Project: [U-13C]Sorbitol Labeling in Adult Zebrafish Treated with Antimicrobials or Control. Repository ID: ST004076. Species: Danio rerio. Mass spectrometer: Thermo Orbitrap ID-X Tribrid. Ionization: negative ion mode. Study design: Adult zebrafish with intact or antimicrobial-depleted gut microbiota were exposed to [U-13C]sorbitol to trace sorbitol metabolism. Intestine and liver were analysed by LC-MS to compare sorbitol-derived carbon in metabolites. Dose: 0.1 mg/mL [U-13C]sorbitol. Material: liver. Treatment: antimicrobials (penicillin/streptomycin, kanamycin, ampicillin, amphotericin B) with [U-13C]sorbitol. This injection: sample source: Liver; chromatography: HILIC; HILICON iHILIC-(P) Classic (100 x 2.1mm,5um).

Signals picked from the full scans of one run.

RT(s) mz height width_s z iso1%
1026 141.014 3.7e3 4 - -
1027 112.052 4.6e3 6 - -
1027 173.424 2.8e3 4 - -
1027 174.945 2.3e3 22 - -
1028 88.004 3.2e3 19 - -
1029 256.948 2.8e3 7 - -
1030 121.031 6.5e3 13 - -
1032 78.959 2.8e4 4 - -
1032 120.038 1.9e4 7 - -
1032 117.020 3.8e3 5 - -
1032 174.984 2.6e3 13 - -
1032 294.915 2.5e3 20 - -
1033 173.424 3.1e3 11 - -
1033 106.041 3.1e3 8 - -
1033 113.025 2.3e3 5 - -
1033 121.031 6.5e3 5 - -
1033 180.031 2.4e3 11 - -
1035 99.007 5.3e3 2 - -
1035 78.959 2.5e4 4 - -
1035 174.952 1.4e4 4 - -
1036 130.087 2.3e4 8 - -
1036 147.030 3.2e3 4 - -
1037 125.900 4.7e4 5 - -
1037 78.959 2.7e4 5 - -
1037 117.055 2.6e3 5 - -
1038 130.087 2.2e4 29 - -
1038 156.950 3.8e3 48 - -
1038 98.025 2.5e3 11 - -
1038 151.043 3.4e3 20 - -
1039 174.961 3.1e4 62 - -
1039 106.041 5.5e3 5 - -
1040 114.936 4.4e4 98 - -
1040 128.036 3.1e3 4 - -
1040 256.949 3.0e3 5 - -
1041 118.993 1.6e4 6 - -
1041 156.998 2.3e3 5 - -
1041 125.900 3.9e4 8 - -
1041 174.968 2.6e3 8 - -
1042 123.989 4.1e3 11 - -
1044 78.959 2.7e4 10 - -
1044 111.020 2.7e3 7 - -
1046 82.041 2.8e3 4 - -
1046 132.868 2.4e3 5 - -
1047 99.007 4.4e3 5 - -
1047 98.025 2.8e3 2 - -
1049 106.041 3.0e3 11 - -
1049 173.424 2.7e3 10 - -
1052 82.041 4.4e3 5 - -
1052 147.030 3.4e3 26 - -
1052 174.952 1.5e4 2 - -
1052 174.951 8.9e3 8 - -
1053 125.900 3.3e4 4 - -
1053 78.959 2.4e4 4 - -
1053 147.946 1.3e4 231 - -
1053 151.043 2.8e3 2 - -
1053 327.839 2.7e3 7 - -
1054 73.029 2.9e4 74 - -
1054 101.061 3.0e3 4 - -
1054 174.984 2.5e3 11 - -
1055 201.026 7.6e3 8 - -
1055 196.976 4.8e3 12 - -
1056 78.959 2.7e4 2 - -
1056 112.052 1.2e4 3 - -
1056 121.031 8.7e3 9 - -
1056 76.970 2.7e3 16 - -
1057 101.024 1.5e4 90 - -
1058 68.996 5.1e4 2 - -
1058 99.008 2.7e3 4 - -
1059 78.959 2.3e4 3 - -
1059 120.038 2.1e4 18 1 8
1059 180.031 3.0e3 10 - -
1060 82.041 5.1e3 5 - -
1060 147.030 2.6e3 8 - -
1061 174.952 1.4e4 4 - -
1061 141.014 3.1e3 6 - -
1061 122.025 2.9e3 2 - -
1061 116.036 2.6e3 18 - -
1062 78.959 3.2e3 3 - -
1063 120.038 1.5e4 4 - -
1063 174.964 9.0e3 9 - -
1064 125.900 4.2e4 6 - -
1064 121.031 7.3e3 34 - -
1064 174.949 3.6e3 9 - -
1064 270.103 3.3e3 5 - -
1065 127.016 2.4e3 5 - -
1065 78.959 2.4e4 7 - -
1066 106.041 2.9e3 4 - -
1067 174.952 1.3e4 6 - -
1067 130.060 3.3e3 13 - -
1067 111.020 2.9e3 4 - -
1067 88.004 3.2e3 16 - -
1068 68.996 4.3e4 5 - -
1068 496.026 2.4e3 5 - -
1069 174.969 2.6e3 9 - -
1069 113.989 2.4e3 15 - -
1070 248.974 3.6e3 3 - -
1070 125.900 4.3e4 8 - -
1070 174.947 2.6e3 2 - -
1071 68.996 5.0e4 5 - -
1072 320.062 1.4e4 9 1 14
1072 122.025 2.4e3 5 - -
1072 109.041 2.8e3 4 - -
1073 120.038 2.0e4 8 - -
1073 174.952 1.3e4 7 - -
1073 99.007 4.0e3 2 - -
1073 78.959 2.2e4 9 - -
1074 118.993 2.0e4 19 - -
1078 78.959 2.4e4 2 - -
1078 283.266 3.1e3 4 - -
1078 173.424 3.0e3 13 - -
1078 156.950 2.7e3 23 - -
1079 130.060 2.6e3 6 - -
1079 161.046 2.4e3 4 - -
1080 101.061 3.3e3 6 - -
1081 121.032 5.5e3 4 1 13
1081 248.975 2.7e3 8 - -
1082 101.025 7.4e3 3 - -
1082 173.423 2.9e3 8 - -
1083 125.900 4.0e4 7 - -
1083 294.179 2.4e3 16 - -
1084 156.950 3.9e3 30 - -
1084 89.026 3.7e3 35 - -
1085 272.926 3.8e3 12 - -
1085 78.959 2.5e4 3 - -
1087 114.936 4.7e4 9 1 1
1087 78.959 2.6e4 5 - -
1087 82.041 4.3e3 4 - -
1088 151.043 4.1e3 25 - -
1088 248.975 2.4e3 4 - -
1089 68.996 4.2e4 3 - -
1089 73.030 2.3e4 6 - -
1089 119.037 1.3e4 20 1 8
1090 112.988 9.6e3 8 - -
1090 88.004 3.7e3 3 - -
1090 173.423 3.0e3 8 - -
1090 78.959 2.3e4 5 - -
1091 88.041 4.5e3 10 - -
1092 68.996 4.8e4 5 - -
1092 135.045 4.3e3 67 - -
1092 114.936 4.7e4 5 - -
1092 130.060 2.6e3 8 - -
1093 99.007 5.3e3 5 - -
1093 173.424 2.7e3 5 - -
1093 78.959 2.1e4 3 - -
1094 111.020 3.6e3 10 - -
1094 147.030 3.0e3 10 - -
1095 143.035 5.7e3 168 - -
1095 113.989 2.8e3 11 - -
1095 125.900 4.3e4 6 - -
1096 120.038 1.8e4 20 - -
1096 174.950 5.5e3 2 - -
1096 283.265 4.1e3 9 - -
1098 68.996 5.0e4 4 - -
1098 121.031 6.1e3 5 - -
1098 78.959 2.5e4 5 - -
1098 101.061 3.6e3 7 - -
1098 272.926 2.7e3 6 - -
1100 174.984 2.8e3 5 - -
1101 126.031 2.5e3 16 - -
1102 130.087 2.2e4 43 - -
1102 174.948 2.9e3 6 - -
1102 180.031 3.1e3 7 - -
1103 68.996 4.8e4 3 - -
1104 78.959 2.3e4 2 - -
1104 134.866 2.6e3 10 - -
1104 156.950 2.7e3 39 - -
1105 99.007 4.3e3 4 - -
1105 83.025 2.3e4 4 - -
1105 234.923 3.1e3 81 - -
1106 120.038 1.9e4 15 - -
1106 147.030 3.1e3 13 - -
1107 174.959 4.2e4 4 - -
1107 119.037 1.5e4 28 - -
1107 156.949 3.7e3 25 - -
1107 76.970 2.3e3 8 - -
1107 120.038 1.4e4 2 - -
1108 78.959 2.3e4 5 - -
1108 106.041 8.6e3 4 - -
1109 121.031 7.0e3 18 - -
1109 99.008 3.9e3 7 - -
1109 106.041 3.3e3 10 - -
1109 92.025 2.3e3 7 - -
1110 174.985 2.4e3 10 - -
1110 168.989 2.4e3 4 - -
1111 118.993 1.9e4 28 - -
1111 130.060 2.4e3 4 - -
1111 173.424 2.7e3 3 - -
1112 151.043 2.8e3 5 - -
1114 73.030 2.0e4 3 - -
1114 99.007 4.5e3 4 - -
1114 243.011 3.4e3 9 - -
1114 113.024 3.2e3 7 - -
1114 158.925 3.0e3 11 - -
1115 260.873 1.1e4 11 - -
1115 436.838 6.8e3 13 - -
1115 240.895 5.3e3 11 - -
1115 115.041 3.8e3 4 - -
1115 458.820 3.1e3 13 - -
1116 120.039 1.4e4 3 - -
1116 590.820 2.7e3 10 - -
1116 119.037 1.5e4 12 - -
1116 414.856 7.8e3 11 - -
1116 82.041 4.0e3 4 - -
1117 106.041 3.4e3 5 - -
1117 117.020 4.7e3 4 - -
1117 130.060 2.8e3 5 - -
1117 256.949 2.4e3 4 - -
1118 174.952 1.3e4 4 - -
1118 238.885 4.9e3 9 - -
1118 256.961 4.3e3 5 - -
1118 110.024 3.2e3 14 - -
1119 101.025 5.6e3 6 - -
1119 248.975 2.9e3 7 - -
1119 78.959 2.2e4 7 - -
1121 73.029 2.8e4 12 - -
1121 174.951 1.1e4 4 - -
1121 238.885 3.3e3 7 - -
1121 147.030 3.3e3 8 - -
1122 173.423 3.1e3 31 - -
1122 99.020 2.9e3 4 - -
1124 126.031 2.8e3 22 - -
1124 87.004 2.5e3 13 - -
1124 120.038 1.7e4 7 - -
1124 99.007 4.8e3 4 - -
1124 151.043 3.3e3 14 - -
1124 147.030 2.9e3 9 - -
1125 112.052 5.4e3 7 1 9
1125 114.020 2.3e3 4 - -
1127 125.900 4.1e4 14 - -
1127 116.036 2.4e3 6 - -
1128 101.061 3.0e3 9 - -
1128 118.993 2.2e4 15 - -
1128 109.041 2.4e3 6 - -
1129 68.996 5.2e4 3 - -
1129 101.024 1.7e4 102 1 5
1130 121.031 8.3e3 17 - -
1130 126.031 2.4e3 5 - -
1130 78.959 2.8e4 2 - -
1131 174.966 3.3e3 5 - -
1131 174.946 3.2e3 3 - -
1131 156.992 3.2e3 5 - -
1133 106.041 3.0e3 8 - -
1133 88.004 3.0e3 6 - -
1133 143.036 2.4e3 13 - -
1134 82.041 4.0e3 4 - -
1134 173.423 3.2e3 21 - -
1134 147.029 2.5e3 2 - -
1134 68.996 5.0e4 3 - -
1135 114.936 5.3e4 33 - -
1135 78.959 2.3e4 5 - -
1136 121.031 7.4e3 7 - -
1136 147.030 3.5e3 25 - -
1136 256.949 2.3e3 10 - -
1138 78.959 2.2e4 4 - -
1139 121.031 8.1e3 5 - -
1139 112.052 4.8e3 4 - -
1139 272.926 2.8e3 5 - -
1139 101.061 2.6e3 6 - -
1139 120.038 1.9e4 3 - -
1140 99.007 4.9e3 3 - -
1142 113.989 2.6e3 8 - -
1142 125.900 3.9e4 2 - -
1143 270.103 3.4e3 4 - -
1144 174.952 1.2e4 4 - -
1145 121.031 7.1e3 6 - -
1146 248.975 3.9e3 2 - -
1146 130.060 3.0e3 16 - -
1146 156.950 2.8e3 18 - -
1146 98.025 2.6e3 7 - -
1150 78.959 1.9e4 4 - -
1151 73.030 2.1e4 4 - -
1151 174.952 1.2e4 6 - -
1151 106.041 5.3e3 5 - -
1151 256.961 4.8e3 4 - -
1151 256.949 2.7e3 17 - -
1152 121.031 7.2e3 5 - -
1153 82.041 3.8e3 3 - -
1154 120.038 2.2e4 17 - -
1154 88.041 3.2e3 4 - -
1154 99.007 4.5e3 4 - -
1155 68.996 4.6e4 4 - -
1156 130.060 2.9e3 9 - -
1156 109.041 2.5e3 13 - -
1157 98.025 2.6e3 5 - -
1157 125.900 3.7e4 8 - -
1157 174.952 1.3e4 6 - -
1157 135.030 3.1e3 4 - -
1157 119.032 2.4e3 6 - -
1158 78.959 2.1e4 7 - -
1159 147.030 3.8e3 12 - -
1160 130.060 2.6e3 11 - -
1160 113.989 2.5e3 2 - -
1161 174.985 2.4e3 10 - -
1162 122.025 2.3e3 8 - -
1163 99.020 4.0e3 5 - -
1163 125.900 3.7e4 8 - -
1163 121.031 8.4e3 11 - -
1165 174.968 2.8e3 4 - -
1165 201.026 4.6e3 4 - -
1165 99.007 3.9e3 5 - -
